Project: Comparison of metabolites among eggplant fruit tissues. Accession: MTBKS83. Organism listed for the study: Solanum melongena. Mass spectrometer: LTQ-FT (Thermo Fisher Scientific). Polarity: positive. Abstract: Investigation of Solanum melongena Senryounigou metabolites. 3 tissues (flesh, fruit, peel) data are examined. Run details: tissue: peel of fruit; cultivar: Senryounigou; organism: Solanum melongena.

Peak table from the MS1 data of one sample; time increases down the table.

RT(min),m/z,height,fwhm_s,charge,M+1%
27.22,117.589,8.2e2,32,-,-
27.26,784.464,1.6e3,39,-,-
27.26,559.353,1.3e3,57,-,-
27.26,248.170,1.0e3,21,-,-
27.26,496.278,6.4e2,25,-,-
27.30,1119.694,2.9e3,54,-,-
27.30,1101.616,1.9e3,99,-,-
27.30,810.349,1.7e3,106,-,-
27.30,991.674,1.7e3,38,-,-
27.30,610.234,9.8e2,97,-,-
27.30,1123.593,9.4e2,34,-,-
27.30,782.399,7.8e2,11,-,-
27.33,540.612,3.4e3,30,-,-
27.33,381.036,2.1e3,99,-,-
27.33,1104.716,1.4e3,23,-,-
27.33,782.486,1.3e3,16,-,-
27.33,811.444,1.2e3,204,-,-
27.33,798.515,1.1e3,25,-,-
27.33,663.272,1.1e3,9,-,-
27.33,663.318,9.9e2,16,-,-
27.33,309.997,8.6e2,11,-,-
27.37,561.353,1.9e3,14,-,-
27.37,1121.733,1.7e3,23,-,-
27.37,522.361,8.4e2,9,-,-
27.41,248.166,2.9e3,58,-,-
27.45,524.343,1.1e3,47,-,-
27.45,382.030,8.5e2,14,-,-
27.49,1118.775,2.7e3,25,-,-
27.49,609.229,1.7e3,168,-,-
27.49,248.160,1.5e3,63,-,-
27.49,1140.702,1.5e3,73,-,-
27.49,496.288,1.3e3,34,-,-
27.49,977.657,8.5e2,25,-,-
27.52,575.370,1.5e3,20,-,-
27.56,248.167,2.8e3,27,2,46
27.56,266.232,2.2e3,49,-,-
27.56,1104.616,1.9e3,11,-,-
27.56,248.170,1.4e3,32,-,-
27.60,551.854,1.7e3,23,-,-
27.60,304.641,1.7e3,188,-,-
27.60,1146.757,1.6e3,78,-,-
27.60,796.432,1.6e3,36,-,-
27.60,188.017,1.4e3,111,-,-
27.60,188.018,1.1e3,45,-,-
27.60,796.455,8.8e2,11,-,-
27.60,380.017,6.3e2,16,-,-
27.64,496.358,3.6e3,95,-,-
27.64,496.366,2.3e3,90,-,-
27.64,378.045,2.1e3,22,-,-
27.64,1119.631,1.2e3,11,-,-
27.64,376.053,1.1e3,79,-,-
27.64,248.162,1.1e3,51,-,-
27.67,1120.695,1.6e3,29,-,-
27.67,378.048,1.4e3,58,-,-
27.67,248.170,9.8e2,38,-,-
27.67,810.483,7.6e2,13,-,-
27.71,376.019,2.2e3,42,-,-
27.71,482.292,1.0e3,113,-,-
27.75,1120.757,1.6e3,27,-,-
27.75,1139.565,1.3e3,65,-,-
27.75,1102.535,1.3e3,27,-,-
27.75,497.369,1.1e3,83,-,-
27.75,811.462,9.9e2,22,-,-
27.78,563.370,2.3e3,9,-,-
27.78,378.016,2.2e3,53,-,-
27.78,609.242,1.8e3,67,-,-
27.78,496.374,1.4e3,95,-,-
27.78,1140.746,1.1e3,56,-,-
27.78,1119.646,1.1e3,38,-,-
27.78,248.158,1.0e3,81,-,-
27.78,797.437,9.9e2,36,-,-
27.82,647.307,3.8e3,18,-,-
27.82,524.363,2.6e3,36,-,-
27.82,497.333,2.1e3,86,-,-
27.82,378.008,1.2e3,13,-,-
27.82,304.643,8.2e2,16,-,-
27.86,497.360,3.2e3,90,-,-
27.86,304.634,1.8e3,345,-,-
27.86,1104.707,1.6e3,65,-,-
27.86,810.897,1.4e3,13,1,43
27.86,496.381,9.6e2,92,-,-
27.86,609.320,8.3e2,76,-,-
27.89,198.185,2.0e3,45,-,-
27.89,663.299,1.8e3,11,-,-
27.89,1104.615,1.7e3,36,-,-
27.89,796.499,1.6e3,36,-,-
27.89,1102.620,1.5e3,116,-,-
27.89,1123.593,7.7e2,11,-,-
27.93,248.669,1.5e3,33,-,-
27.93,525.387,8.7e2,20,-,-
27.97,609.295,3.8e3,482,1,30
27.97,524.363,3.4e3,36,-,-
27.97,376.032,2.0e3,241,-,-
27.97,1121.734,1.4e3,26,-,-
27.97,1142.660,1.2e3,38,-,-
27.97,379.030,1.1e3,33,-,-
27.97,625.249,8.6e2,22,-,-
27.97,784.457,7.9e2,33,-,-
28.01,248.668,1.7e3,76,-,-
28.01,810.393,1.7e3,99,-,-
28.04,524.383,3.8e3,54,-,-
28.04,798.492,1.9e3,18,-,-
28.04,496.292,1.1e3,40,-,-
28.04,248.671,1.1e3,49,-,-
28.04,559.343,9.3e2,58,-,-
28.08,1123.704,2.0e3,11,-,-
28.08,248.167,1.8e3,24,-,-
28.08,1139.699,1.7e3,31,-,-
28.08,482.340,1.4e3,38,-,-
28.08,559.353,1.0e3,38,-,-
28.08,714.590,6.2e2,13,-,-
28.12,561.354,3.0e3,18,-,-
28.12,377.041,2.1e3,42,-,-
28.12,266.233,1.6e3,36,-,-
28.12,524.400,1.4e3,47,-,-
28.12,714.569,1.0e3,22,-,-
28.15,496.351,3.0e3,45,-,-
28.15,611.287,1.5e3,122,-,-
28.15,249.206,1.0e3,15,-,-
28.15,810.483,8.5e2,20,2,81
28.23,1101.578,1.5e3,108,-,-
28.23,524.343,1.2e3,24,-,-
28.26,665.288,2.0e3,16,-,-
28.26,782.459,1.9e3,20,-,-
28.26,391.287,1.0e3,25,-,-
28.26,682.361,9.1e2,16,-,-
28.30,483.328,2.6e3,61,-,-
28.30,376.019,2.0e3,18,-,-
28.30,665.302,1.6e3,9,-,-
28.30,382.029,1.3e3,49,-,-
28.34,482.309,1.6e3,93,-,-
28.34,1119.557,9.1e2,22,-,-
28.38,783.462,1.4e3,16,-,-
28.38,482.342,1.0e3,62,-,-
28.38,610.270,8.9e2,20,-,-
28.38,811.329,6.5e2,30,-,-
28.41,540.612,3.8e3,41,-,-
28.41,524.353,3.1e3,144,-,-
28.41,1119.652,1.2e3,14,-,-
28.41,1120.784,9.8e2,16,-,-
28.41,610.247,8.0e2,27,-,-
28.45,1119.696,2.6e3,28,-,-
28.45,784.498,1.2e3,11,-,-
28.49,378.016,2.2e3,20,-,-
28.49,1124.740,9.0e2,25,-,-
28.52,378.021,2.1e3,253,-,-
28.52,1119.778,2.0e3,52,-,-
28.52,376.019,2.0e3,16,-,-
28.52,524.333,1.5e3,168,-,-
28.52,248.672,7.0e2,26,-,-
28.52,378.007,6.2e2,18,-,-
28.56,525.337,1.1e3,36,-,-
28.56,1132.790,7.6e2,51,-,-
28.60,482.330,3.2e3,12,-,-
28.60,810.894,1.5e3,77,-,-
28.60,1140.617,1.2e3,229,-,-
28.60,1102.536,1.1e3,72,-,-
28.64,378.016,2.2e3,21,-,-
28.64,262.181,1.1e3,63,-,-
28.68,797.479,3.0e3,51,-,-
28.68,1121.734,1.2e3,111,-,-
28.68,575.370,1.1e3,30,-,-
28.68,810.492,1.0e3,23,-,-
28.68,1123.595,7.8e2,33,-,-
28.72,376.048,1.6e3,188,-,-
28.72,249.206,1.5e3,73,-,-
28.72,1102.580,1.3e3,44,-,-
28.72,1119.635,1.1e3,23,-,-
28.75,524.363,3.7e3,33,-,-
28.75,1139.614,2.0e3,59,-,-
28.75,380.038,2.0e3,217,-,-
28.75,1494.808,1.7e3,68,-,-
28.75,262.183,1.6e3,119,-,-
28.75,794.460,1.5e3,26,-,-
28.75,565.229,1.2e3,31,-,-
28.75,524.342,9.9e2,63,-,-
28.75,469.363,4.7e2,26,-,-
28.79,796.431,1.2e3,30,-,-
28.79,796.450,9.0e2,34,-,-
28.79,376.008,6.9e2,42,-,-
28.84,811.921,3.1e3,36,-,-
28.84,1124.710,1.6e3,50,-,-
28.84,379.029,8.4e2,57,-,-
28.88,568.325,2.0e3,23,-,-
28.88,262.190,9.6e2,32,-,-
28.92,541.282,1.9e3,22,-,-
28.92,1134.749,1.4e3,42,-,-
28.96,680.328,1.6e3,42,-,-
28.96,496.307,1.4e3,32,-,-
28.96,610.309,9.5e2,101,-,-
28.96,1124.511,8.2e2,22,-,-
29.00,551.854,2.1e3,148,-,-
29.00,376.019,2.0e3,17,-,-
29.00,1103.672,1.0e3,23,-,-
29.00,405.203,9.9e2,57,-,-
29.00,1119.599,9.8e2,19,-,-
29.00,525.395,8.9e2,34,-,-
29.00,1140.571,8.7e2,35,-,-
29.04,682.344,1.2e3,15,-,-
29.04,1140.745,1.1e3,69,-,-
29.08,262.186,1.2e3,122,-,-
29.08,559.342,8.4e2,76,-,-
29.08,796.518,8.1e2,23,-,-
29.08,1132.652,8.0e2,61,-,-
29.13,525.381,1.9e3,20,-,-
29.13,1142.657,9.6e2,30,-,-
29.17,508.268,3.5e3,10,-,-
29.17,677.317,2.6e3,23,1,33
29.17,663.301,1.6e3,52,-,-
29.17,244.191,1.4e3,10,-,-
29.17,482.335,1.1e3,42,-,-
29.17,1123.595,1.0e3,15,-,-
29.17,526.376,8.7e2,37,-,-
29.17,188.018,7.9e2,60,-,-
29.17,715.590,7.5e2,12,-,-
29.17,810.482,6.2e2,65,-,-
29.17,377.033,5.7e2,23,-,-
29.21,524.363,3.5e3,25,-,-
29.21,694.344,2.3e3,20,1,41
29.21,796.500,1.0e3,59,-,-
29.21,235.189,4.6e2,15,-,-
29.25,236.184,2.0e3,10,-,-
29.25,262.187,7.7e2,53,-,-
29.25,1124.772,4.9e2,30,-,-
29.29,378.016,2.0e3,30,-,-
29.29,469.341,8.4e2,37,-,-
29.29,811.391,7.7e2,37,-,-
29.33,540.947,3.4e3,30,-,-
29.33,376.019,2.2e3,30,-,-
29.33,609.268,2.1e3,87,1,25
29.33,1123.734,1.2e3,83,-,-
29.33,379.030,8.6e2,127,-,-
29.33,117.589,7.6e2,33,-,-
29.37,377.041,1.5e3,44,-,-
29.37,811.464,8.8e2,61,-,-
29.37,525.363,5.5e2,15,-,-
29.42,469.354,3.3e3,88,-,-
29.42,1119.640,1.3e3,76,-,-
29.46,1119.695,2.3e3,20,-,-
29.46,610.299,1.1e3,42,-,-
29.46,382.030,7.6e2,30,-,-
29.50,1118.777,2.9e3,23,-,-
29.50,189.015,9.0e2,53,-,-
29.50,525.395,7.7e2,23,-,-
29.54,266.233,2.1e3,53,-,-
29.54,1133.653,7.0e2,23,-,-
29.54,391.275,6.0e2,38,-,-
29.58,577.374,3.9e3,10,-,-
29.58,524.343,8.9e2,18,-,-
29.62,469.354,3.3e3,18,-,-
29.62,379.039,3.3e3,140,-,-
29.62,524.363,3.0e3,25,-,-
29.62,1124.709,1.5e3,49,-,-
29.62,810.395,1.3e3,62,-,-
29.62,610.233,1.1e3,126,-,-
29.62,1134.751,9.7e2,31,-,-
29.62,198.185,9.3e2,46,-,-
29.62,610.247,7.6e2,38,-,-
29.62,377.022,6.5e2,15,-,-
29.67,625.254,2.2e3,15,-,-
29.67,1140.700,1.1e3,36,-,-
29.67,577.386,9.6e2,18,-,-
29.67,716.524,9.1e2,43,-,-
29.67,379.045,8.2e2,12,-,-
29.67,811.330,5.6e2,48,-,-
29.71,626.280,1.1e3,121,-,-
29.75,1109.859,2.7e3,26,-,-
29.75,1101.622,1.4e3,26,-,-
29.75,470.357,1.0e3,55,-,-
29.75,1120.823,7.0e2,41,-,-
29.75,376.012,6.5e2,38,-,-
29.75,496.315,4.8e2,13,-,-
29.80,1133.745,2.5e3,120,-,-
29.80,714.606,5.8e2,20,-,-
29.88,1124.557,6.7e2,21,-,-
29.93,1109.611,2.0e3,29,-,-
29.93,376.019,1.9e3,26,-,-
29.93,1110.358,1.2e3,16,-,-
29.93,714.530,1.1e3,24,-,-
29.97,524.363,1.6e3,34,-,-
29.97,1118.551,1.3e3,24,-,-
29.97,382.029,1.1e3,90,-,-
29.97,647.308,9.9e2,39,-,-
29.97,377.031,6.4e2,39,-,-
29.97,811.353,5.8e2,39,-,-
30.01,540.947,3.1e3,34,-,-
30.01,1139.566,1.1e3,71,-,-
30.01,709.481,9.7e2,26,-,-
30.01,1124.735,9.7e2,37,-,-
30.01,625.293,9.3e2,50,-,-
30.01,1132.707,9.0e2,16,-,-
30.01,1102.828,8.8e2,129,-,-
30.01,551.341,5.1e2,24,-,-
30.06,224.186,1.3e3,34,-,-
30.06,1147.760,1.0e3,66,-,-
30.06,540.928,7.0e2,16,-,-
30.10,665.318,3.5e3,32,1,35
30.10,378.016,2.0e3,26,-,-
30.10,610.272,4.1e2,24,-,-
30.14,679.301,2.4e3,16,1,39
30.14,1118.640,1.8e3,128,-,-
30.14,679.351,1.7e3,16,-,-
30.14,525.381,1.3e3,24,-,-
30.14,680.355,1.3e3,16,-,-
30.14,469.340,7.7e2,26,-,-
30.14,811.329,6.5e2,21,-,-
30.19,810.394,1.6e3,97,-,-
30.19,575.370,1.2e3,60,-,-
30.19,540.620,1.0e3,21,-,-
30.19,1140.568,8.1e2,18,-,-
30.19,696.394,8.0e2,18,-,-
30.23,1119.522,7.5e2,26,-,-
30.28,198.185,1.1e3,47,-,-
30.32,1102.750,1.7e3,257,-,-
30.32,1118.599,1.1e3,85,-,-
30.32,1140.747,1.0e3,21,-,-
30.32,1123.788,9.5e2,21,-,-
30.37,469.354,3.2e3,39,-,-
30.37,714.603,8.2e2,37,-,-
30.41,1494.807,1.4e3,34,-,-
30.41,304.643,1.2e3,24,-,-
30.45,510.284,1.7e3,11,-,-
30.45,1101.578,1.2e3,171,-,-
30.45,1140.709,1.1e3,42,-,-
30.45,188.017,1.0e3,142,-,-
30.45,1119.606,9.5e2,13,-,-
30.45,610.247,8.2e2,29,-,-
30.45,551.316,6.9e2,13,-,-
30.50,376.019,2.2e3,50,-,-
30.50,524.383,2.1e3,29,-,-
30.50,551.352,2.0e3,107,-,-
30.50,810.895,1.3e3,92,-,-
30.50,1119.647,1.2e3,40,-,-
30.50,1123.773,1.1e3,109,1,79
30.50,1119.861,8.9e2,34,-,-
30.50,1120.826,7.1e2,32,-,-
30.50,540.592,6.8e2,18,-,-
30.54,379.039,3.2e3,39,-,-
30.54,117.589,9.9e2,26,-,-
30.54,715.535,8.8e2,78,-,-
30.54,198.185,8.7e2,19,-,-
30.54,810.985,7.2e2,13,-,-
30.59,540.948,2.8e3,24,3,74
30.59,1101.746,2.4e3,609,-,-
30.59,524.332,8.5e2,16,-,-
30.63,524.363,1.2e3,42,-,-
30.63,1134.748,1.2e3,69,-,-
30.63,1132.696,9.2e2,16,-,-
30.63,469.363,7.8e2,21,-,-
30.63,235.170,7.2e2,68,-,-
30.67,833.519,9.6e2,11,-,-
30.72,378.016,2.3e3,32,-,-
30.72,381.036,2.1e3,136,-,-
30.72,249.206,1.6e3,63,-,-
30.72,377.032,6.8e2,21,-,-
30.76,680.337,2.4e3,21,-,-
30.76,377.041,2.0e3,109,-,-
30.76,198.185,1.1e3,24,-,-
30.76,1123.510,7.7e2,42,-,-
30.76,266.227,6.1e2,24,-,-
30.80,811.395,9.0e2,42,-,-
30.80,378.055,7.8e2,24,-,-
30.85,293.211,1.7e3,24,-,-
30.85,1102.538,1.1e3,82,-,-
30.85,697.363,1.1e3,16,-,-
30.85,715.606,8.6e2,50,-,-
30.85,810.506,5.9e2,24,-,-
30.89,266.233,1.6e3,42,-,-
30.89,682.343,7.2e2,18,-,-
30.94,1123.733,1.1e3,103,-,-
30.94,540.957,8.4e2,18,-,-
30.98,1119.819,1.9e3,157,-,-
30.98,559.342,8.8e2,58,-,-
30.98,1125.714,7.4e2,29,-,-
30.98,1123.551,7.1e2,26,-,-
30.98,235.188,5.8e2,24,-,-
31.03,405.448,7.2e2,60,-,-
31.07,714.529,1.8e3,32,-,-
31.07,235.173,1.5e3,51,-,-
31.07,1101.825,1.4e3,128,-,-
31.07,610.299,1.1e3,50,-,-
31.07,1140.709,8.6e2,13,-,-
31.11,716.559,3.3e3,89,-,-
31.11,1132.741,3.3e3,287,-,-
31.11,266.232,1.7e3,56,-,-
31.11,391.286,1.6e3,13,-,-
31.11,1121.732,1.0e3,39,-,-
31.11,1118.597,9.2e2,45,-,-
31.11,1120.693,8.9e2,31,-,-
31.11,610.269,8.3e2,34,-,-
31.11,810.481,7.1e2,18,-,-
31.11,679.287,6.7e2,32,-,-
31.15,540.612,3.4e3,165,-,-
31.15,249.206,1.6e3,43,-,-
31.20,378.050,1.1e3,58,-,-
31.20,714.469,7.1e2,39,-,-
31.20,811.465,6.8e2,26,-,-
31.24,378.016,2.3e3,29,-,-
31.24,376.019,2.1e3,39,-,-
31.24,470.358,1.3e3,34,-,-
